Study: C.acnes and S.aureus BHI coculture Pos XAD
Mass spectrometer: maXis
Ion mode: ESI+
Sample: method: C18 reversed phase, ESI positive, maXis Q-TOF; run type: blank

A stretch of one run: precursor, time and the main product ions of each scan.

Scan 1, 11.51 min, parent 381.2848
112.0775 21
176.0666 14
180.1040 24
182.1168 23
225.1618 18
234.1147 49
236.1349 25
263.1401 13
263.1796 16
279.1688 20
291.1676 82
336.2278 56
337.2335 21
381.2844 100

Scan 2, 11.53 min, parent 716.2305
167.0571 27
223.0628 36
225.0434 29
237.0789 87
238.0845 23
285.0085 20
299.0609 83
355.0679 100
356.0657 52
359.0282 70
360.0303 24
371.0990 26
373.0819 24
429.0915 22

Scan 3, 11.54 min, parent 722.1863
237.0770 7
238.0807 12
239.0883 13
299.0583 7
301.0528 7
356.0680 17
357.0696 11
361.0104 8
362.0236 7
685.4350 7
685.4711 12
686.5157 6
709.6827 6
722.1829 100

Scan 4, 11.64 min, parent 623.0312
299.0666 15
331.9531 19
351.9535 15
393.9767 20
411.9809 12
413.9818 17
415.9674 32
416.9586 11
455.9912 28
475.9974 18
477.9920 43
540.0043 100
558.0070 34
623.0316 97

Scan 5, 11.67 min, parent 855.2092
223.0609 10
299.0645 16
300.0593 8
355.0705 16
356.0689 11
357.0675 10
358.0716 8
359.0306 10
360.0252 9
361.0223 10
362.0271 7
371.1041 7
373.0976 6
855.2061 100

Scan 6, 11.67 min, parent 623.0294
233.0233 10
289.9388 13
349.9605 11
351.9648 14
393.9580 21
413.9732 21
415.9699 20
455.9889 35
475.9941 31
477.9858 33
540.0069 100
541.0096 16
558.0123 38
623.0322 71

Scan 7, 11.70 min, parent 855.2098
223.0627 7
225.0468 4
299.0612 10
300.0614 5
301.0586 5
355.0689 18
356.0697 14
357.0676 13
359.0283 8
360.0283 5
361.0249 5
371.1016 5
373.0938 5
855.2097 100

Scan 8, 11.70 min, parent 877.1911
211.0202 9
359.0567 29
360.0559 9
433.0746 37
434.0784 17
467.1034 38
468.1023 14
469.0988 15
541.1243 100
542.1209 60
543.1181 41
544.1181 12
615.1401 14
616.1472 8

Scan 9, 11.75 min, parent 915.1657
185.9602 5
241.0836 4
375.1342 4
434.0710 5
541.1221 7
855.2068 100
856.0676 6
856.2075 77
857.2045 59
858.1442 5
858.2119 37
859.2001 17
860.1960 8

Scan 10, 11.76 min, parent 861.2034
135.0968 2
176.0654 3
347.1197 2
843.0745 2
857.0399 2
857.1010 3
857.2079 66
858.0347 4
858.2086 100
858.3264 2
859.0987 3
859.2041 96
861.1932 18

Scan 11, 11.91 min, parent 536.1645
149.0444 13
167.0543 27
168.0568 12
225.0377 10
239.0993 18
281.0517 13
282.2698 11
299.0289 13
299.0620 100
300.0640 25
301.0573 16
344.9753 16
359.0255 11
415.0385 17

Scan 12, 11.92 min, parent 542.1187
162.0507 14
168.0534 11
239.1000 8
256.2629 7
299.0589 12
300.0629 6
301.0601 8
302.0657 8
311.2892 7
331.0986 6
442.2343 7
499.2741 7
500.2781 9
542.1205 100

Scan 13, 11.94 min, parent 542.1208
167.0562 2
168.0542 6
169.0458 3
299.0560 5
300.0615 3
301.0569 5
302.0615 4
303.0568 4
346.9732 4
347.9685 3
360.0303 2
418.0374 2
499.2741 3
542.1205 100

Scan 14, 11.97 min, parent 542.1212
167.0572 4
168.0560 2
169.0521 2
176.0626 2
227.0430 3
228.0317 2
256.2669 1
300.0571 4
301.0600 7
302.0623 5
303.0440 2
346.9656 2
419.0401 1
542.1218 100

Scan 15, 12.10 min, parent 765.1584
223.0635 14
225.0522 14
226.0440 8
268.9928 6
285.0126 7
299.0627 31
300.0577 10
301.0535 11
303.0222 6
355.0699 15
356.0759 11
357.0704 13
359.0663 7
765.1522 100

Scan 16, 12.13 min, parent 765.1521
223.0593 16
224.0605 7
225.0591 9
226.0417 5
299.0618 15
300.0605 15
301.0584 9
355.0647 16
356.0659 12
357.0654 14
360.0243 5
361.0258 4
430.0998 5
765.1551 100

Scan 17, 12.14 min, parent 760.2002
223.0636 76
224.0652 28
225.0398 32
285.0098 20
299.0612 84
300.0603 34
303.0180 17
355.0673 100
356.0682 29
357.0678 15
359.0291 31
371.1017 33
373.0757 14
429.0831 17

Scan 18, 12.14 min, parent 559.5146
140.0562 5
155.0178 6
176.0600 6
289.1555 6
559.5168 100

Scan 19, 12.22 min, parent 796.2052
237.0807 18
238.0816 15
285.0067 14
299.0588 15
301.0511 12
355.0708 19
356.0706 20
357.0699 34
359.0705 12
360.0293 18
361.0299 15
371.0986 12
373.1048 15
796.2003 100

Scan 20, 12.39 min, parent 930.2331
223.0615 7
225.0427 7
239.0943 13
299.0624 10
301.0622 11
355.0752 13
356.0700 19
357.0698 23
359.0292 8
360.0235 7
372.0935 7
374.0771 9
431.0920 9
930.2211 100

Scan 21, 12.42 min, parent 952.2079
287.0349 6
433.0757 29
434.0731 13
435.0761 7
467.1059 27
468.0900 7
507.0887 7
508.0978 8
541.1212 100
542.1237 34
543.1224 34
544.1219 10
615.1384 19
616.1432 9

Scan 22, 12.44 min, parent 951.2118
359.0602 8
433.0757 46
434.0745 24
467.1024 36
468.1031 19
469.0995 13
507.0971 12
541.1235 100
542.1202 53
543.1185 32
544.1266 9
615.1386 31
616.1407 20
617.1611 12

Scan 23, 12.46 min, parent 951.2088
359.0533 9
433.0740 34
434.0709 7
467.1015 34
468.1034 14
469.0941 8
507.1038 10
541.1201 100
542.1179 48
543.1178 34
544.1202 8
615.1379 17
616.1499 15
617.1322 6

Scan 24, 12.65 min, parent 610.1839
167.0577 29
239.0948 70
240.0954 28
285.0103 52
286.0074 20
299.0620 72
300.0618 31
303.0235 29
355.0693 100
356.0605 35
357.0677 37
373.0801 22
418.9943 16
419.9954 15

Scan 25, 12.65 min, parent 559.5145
316.2036 7
353.1422 5
389.2156 6
427.1719 7
459.2157 6
557.4857 6
559.5172 100

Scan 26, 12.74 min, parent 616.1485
167.0560 34
239.0965 56
240.0963 48
241.0907 57
287.0068 46
299.0606 32
300.0603 42
301.0570 46
356.0697 53
357.0668 100
358.0675 78
359.0661 33
421.9926 30
616.1397 33

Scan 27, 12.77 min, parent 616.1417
167.0551 48
169.0541 39
239.0962 48
240.0963 49
241.0927 67
286.0091 41
287.0059 50
299.0636 36
301.0596 73
302.0603 38
356.0694 75
357.0657 100
358.0675 71
359.0649 57

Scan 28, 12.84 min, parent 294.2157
125.0713 29
131.0089 10
134.0994 7
136.1154 7
137.0736 20
191.1208 15
193.1325 10
219.1111 8
221.1648 15
247.1423 32
248.1461 14
249.1609 100
250.1632 9
294.2160 35

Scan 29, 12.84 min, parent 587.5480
175.0352 3
203.0410 3
232.0792 3
323.1053 3
371.0982 3
543.2439 3
587.5476 100

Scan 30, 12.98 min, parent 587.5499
135.0070 2
157.0291 2
176.0691 3
273.0857 2
315.1964 2
453.1614 2
519.2511 2
521.2016 2
587.5490 100

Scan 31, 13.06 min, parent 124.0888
107.0573 8
109.0812 5
111.0789 4
121.0822 4
122.0856 12
124.0888 100

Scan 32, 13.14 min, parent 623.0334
331.9550 13
351.9580 11
353.9567 8
393.9682 26
413.9728 15
415.9727 20
455.9874 22
457.9770 8
475.9933 26
477.9903 44
540.0067 100
541.0107 12
558.0174 39
623.0326 95

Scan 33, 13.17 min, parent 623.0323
289.9430 7
331.9542 13
351.9624 8
393.9695 18
413.9755 17
415.9724 13
455.9873 18
457.9836 6
475.9932 22
477.9890 40
540.0049 100
541.0067 14
558.0172 30
623.0318 97

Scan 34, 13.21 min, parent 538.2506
201.0949 5
226.0466 4
294.0815 4
301.1288 4
309.8580 4
314.7450 5
384.9104 4
392.7674 5
502.2539 5
503.2289 4
520.2395 17
522.2387 4
524.2429 4
538.2487 100

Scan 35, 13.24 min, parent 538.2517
136.0742 6
141.1068 5
152.0596 6
167.0567 6
233.9711 5
299.0636 8
305.1322 5
366.1984 5
430.7574 5
459.0057 5
502.2269 13
520.2533 14
521.2423 12
538.2524 100

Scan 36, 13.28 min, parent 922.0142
204.0892 4
230.1151 4
274.0982 6
439.1742 3
510.1292 3
568.1614 4
622.0230 14
690.4728 3
692.5650 4
714.1791 4
767.7258 3
789.9743 5
790.0129 4
922.0081 100

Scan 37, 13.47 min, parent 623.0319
289.9430 8
331.9537 13
351.9592 10
393.9694 22
413.9776 15
415.9720 13
455.9883 19
457.9821 8
475.9916 21
477.9881 40
540.0059 100
541.0085 12
558.0163 35
623.0327 92

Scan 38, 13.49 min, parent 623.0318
289.9446 7
331.9521 12
351.9609 8
393.9699 20
413.9773 13
415.9726 15
455.9871 19
457.9843 7
475.9925 23
477.9895 39
540.0049 97
541.0087 13
558.0167 31
623.0323 100

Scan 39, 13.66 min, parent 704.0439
185.1297 6
186.1213 9
199.1049 5
397.2026 5
464.8227 5
488.5030 6
562.8243 5
607.1964 11
622.0198 18
644.0100 100
645.0166 19
647.0231 5
650.9604 5

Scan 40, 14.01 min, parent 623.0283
287.9455 6
331.9508 12
351.9577 10
393.9692 24
413.9737 14
415.9716 15
455.9850 22
457.9777 7
475.9905 24
477.9879 39
540.0032 100
541.0060 10
558.0148 30
623.0287 97
